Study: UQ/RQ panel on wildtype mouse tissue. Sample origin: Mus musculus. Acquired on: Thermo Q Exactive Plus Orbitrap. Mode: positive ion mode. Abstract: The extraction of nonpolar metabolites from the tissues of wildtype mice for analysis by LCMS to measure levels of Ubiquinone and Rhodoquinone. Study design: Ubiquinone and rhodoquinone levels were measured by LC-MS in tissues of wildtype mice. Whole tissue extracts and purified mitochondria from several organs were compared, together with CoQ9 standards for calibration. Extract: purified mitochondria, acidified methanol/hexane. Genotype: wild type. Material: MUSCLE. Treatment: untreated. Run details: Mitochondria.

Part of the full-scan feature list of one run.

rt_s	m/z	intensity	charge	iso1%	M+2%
585	954.793	5.1e4	1	59	-
585	853.452	1.7e4	-	-	-
585	914.767	1.7e4	1	58	-
585	803.444	1.5e4	-	-	-
585	828.675	1.3e4	-	-	-
585	752.558	4.1e4	1	47	-
585	886.769	2.8e4	1	50	-
585	827.461	1.6e4	1	70	-
585	952.774	1.4e4	1	75	-
585	852.635	1.4e4	-	-	-
585	810.599	5.1e4	-	-	-
585	780.585	4.6e4	1	47	-
585	756.578	3.0e4	-	-	-
585	783.575	2.7e4	-	-	-
585	804.438	2.2e4	-	-	-
585	750.535	2.1e4	-	-	-
585	789.518	1.5e4	-	-	-
585	806.445	1.3e4	-	-	-
586	731.580	3.0e4	-	-	-
586	776.556	2.6e4	-	-	-
586	947.555	1.6e4	-	-	-
586	940.774	1.5e4	1	60	-
586	851.456	1.3e4	-	-	-
586	763.607	3.6e4	-	-	-
586	844.700	2.7e4	-	-	-
586	858.703	2.4e4	-	-	-
586	813.537	2.4e4	-	-	-
586	718.566	2.0e4	-	-	-
586	807.585	1.6e4	-	-	-
586	927.764	2.2e4	-	-	-
586	782.573	5.3e4	-	-	-
586	746.576	4.2e4	-	-	-
586	606.553	3.2e4	-	-	-
586	870.708	2.3e4	-	-	-
586	816.714	2.1e4	-	-	-
586	853.470	1.8e4	-	-	-
586	702.536	1.6e4	-	-	-
586	859.700	1.4e4	-	-	-
586	706.538	3.1e4	1	45	-
586	781.588	2.0e4	-	-	-
586	651.535	1.9e4	-	-	-
586	872.703	1.4e4	-	-	-
586	624.509	1.3e4	-	-	-
586	838.549	4.7e4	1	48	-
586	840.567	4.1e4	-	-	-
586	819.602	1.7e4	-	-	-
586	884.743	1.3e4	-	-	-
587	814.537	2.9e4	-	-	-
587	847.628	1.6e4	-	-	-
587	754.557	1.3e4	-	-	-
587	814.548	3.3e4	1	33	-
587	806.584	2.9e4	-	-	-
587	844.669	2.0e4	-	-	-
587	768.563	1.9e4	-	-	-
587	703.532	1.6e4	1	61	-
587	629.549	1.6e4	-	-	-
587	749.535	1.5e4	-	-	-
587	675.499	1.4e4	-	-	-
587	748.537	1.8e4	-	-	-
587	874.659	1.4e4	-	-	-
587	623.503	2.8e4	-	-	-
587	788.515	2.6e4	-	-	-
587	813.549	2.7e4	-	-	-
587	814.700	2.3e4	-	-	-
587	625.519	1.7e4	1	47	-
587	834.626	1.7e4	-	-	-
587	792.564	3.0e4	-	-	-
587	841.572	2.1e4	-	-	-
587	749.520	1.6e4	-	-	-
588	887.574	1.8e4	-	-	-
588	616.190	1.3e4	-	-	-
588	809.592	1.3e4	-	-	-
588	890.633	1.4e4	1	49	-
588	756.564	2.6e4	-	-	-
588	801.437	1.7e4	-	-	-
588	785.595	1.2e4	-	-	-
589	819.596	1.4e4	1	56	-
589	747.499	1.9e4	-	-	-
589	850.470	1.6e4	1	78	-
589	768.566	1.4e4	-	-	-
589	826.460	1.6e4	-	-	-
589	825.457	1.4e4	-	-	-
589	628.540	2.1e4	-	-	-
589	850.478	1.9e4	-	-	-
589	811.603	1.4e4	-	-	-
589	781.588	1.3e4	-	-	-
590	834.623	1.4e4	-	-	-
590	858.698	1.3e4	-	-	-
590	848.474	1.3e4	-	-	-
590	789.647	2.5e4	-	-	-
591	824.462	2.1e4	-	-	-
591	628.536	1.8e4	-	-	-
591	826.452	1.2e4	-	-	-
591	887.571	1.8e4	-	-	-
591	813.548	2.4e4	-	-	-
592	604.531	1.2e4	-	-	-
592	819.609	1.2e4	-	-	-
593	747.503	1.8e4	-	-	-
594	904.591	1.4e4	1	64	-
596	872.627	1.4e4	-	-	-
596	811.600	1.2e4	-	-	-
597	816.713	1.6e4	-	-	-
599	747.499	1.4e4	-	-	-
599	752.554	1.4e4	-	-	-
600	708.502	1.8e4	-	-	-
600	887.570	1.8e4	-	-	-
600	747.495	1.4e4	-	-	-
601	783.575	1.9e4	-	-	-
601	771.509	1.5e4	-	-	-
601	787.481	1.2e4	-	-	-
601	781.569	1.2e4	-	-	-
601	754.539	2.1e4	1	42	-
601	834.493	1.3e4	-	-	-
601	624.855	1.2e4	-	-	-
601	786.498	2.4e4	-	-	-
602	752.543	1.2e4	-	-	-
602	757.562	2.6e4	-	-	-
602	910.547	1.2e4	-	-	-
602	769.491	2.7e4	-	-	-
602	813.545	2.3e4	-	-	-
602	858.524	1.4e4	-	-	-
602	909.541	2.0e4	-	-	-
603	806.574	1.4e4	-	-	-
603	708.492	1.4e4	-	-	-
604	780.574	1.6e4	-	-	-
604	772.518	1.4e4	-	-	-
604	841.578	1.2e4	-	-	-
604	814.695	1.3e4	-	-	-
604	887.578	1.2e4	-	-	-
604	722.502	1.2e4	-	-	-
605	788.518	1.3e4	-	-	-
605	811.603	1.2e4	-	-	-
605	752.552	1.3e4	-	-	-
605	814.692	1.7e4	-	-	-
605	620.436	1.5e4	-	-	-
606	887.565	1.4e4	-	-	-
606	904.592	1.9e4	-	-	-
606	752.556	1.5e4	-	-	-
606	747.523	1.2e4	-	-	-
607	718.557	1.4e4	-	-	-
607	887.572	1.4e4	-	-	-
608	780.585	1.7e4	-	-	-
608	752.551	1.3e4	-	-	-
608	787.605	2.2e4	-	-	-
608	628.540	1.6e4	-	-	-
609	819.600	1.4e4	-	-	-
610	788.524	1.3e4	-	-	-
611	872.629	1.2e4	-	-	-
611	752.552	1.5e4	-	-	-
611	767.549	1.6e4	-	-	-
611	902.754	1.4e4	-	-	-
612	718.564	1.5e4	-	-	-
612	752.537	1.5e4	-	-	-
612	814.545	2.0e4	-	-	-
612	768.565	1.3e4	-	-	-
613	746.578	2.4e4	-	-	-
613	814.700	1.9e4	-	-	-
614	808.587	1.7e4	-	-	-
615	731.579	1.3e4	-	-	-
615	806.579	1.5e4	-	-	-
616	748.522	1.2e4	-	-	-
617	752.541	1.5e4	-	-	-
619	768.565	1.5e4	-	-	-
619	887.564	1.4e4	-	-	-
620	722.497	1.4e4	-	-	-
622	623.506	2.0e4	-	-	-
623	752.545	1.3e4	-	-	-
624	902.753	1.5e4	-	-	-
625	752.532	1.4e4	-	-	-
626	718.566	1.5e4	-	-	-
626	722.500	1.5e4	-	-	-
627	816.711	1.9e4	-	-	-
627	709.507	1.3e4	-	-	-
629	628.540	1.4e4	-	-	-
630	756.561	2.1e4	-	-	-
631	752.541	1.4e4	-	-	-
631	783.576	1.4e4	-	-	-
632	819.596	1.3e4	-	-	-
634	887.565	1.3e4	-	-	-
635	740.527	2.3e4	-	-	-
635	814.700	1.9e4	-	-	-
636	780.577	1.6e4	-	-	-
636	628.540	1.5e4	-	-	-
636	722.500	1.4e4	-	-	-
637	718.564	1.2e4	-	-	-
639	789.633	2.1e4	-	-	-
640	718.566	1.3e4	-	-	-
640	780.571	1.4e4	-	-	-
641	756.559	2.1e4	-	-	-
642	834.619	1.2e4	-	-	-
643	814.551	1.6e4	-	-	-
643	752.542	1.3e4	1	35	-
643	718.566	1.3e4	-	-	-
644	722.500	1.6e4	-	-	-
644	628.536	1.4e4	-	-	-
645	816.701	1.6e4	-	-	-
646	718.565	1.5e4	-	-	-
646	752.543	1.4e4	1	50	-
646	752.535	1.3e4	1	53	-
649	750.535	1.5e4	-	-	-
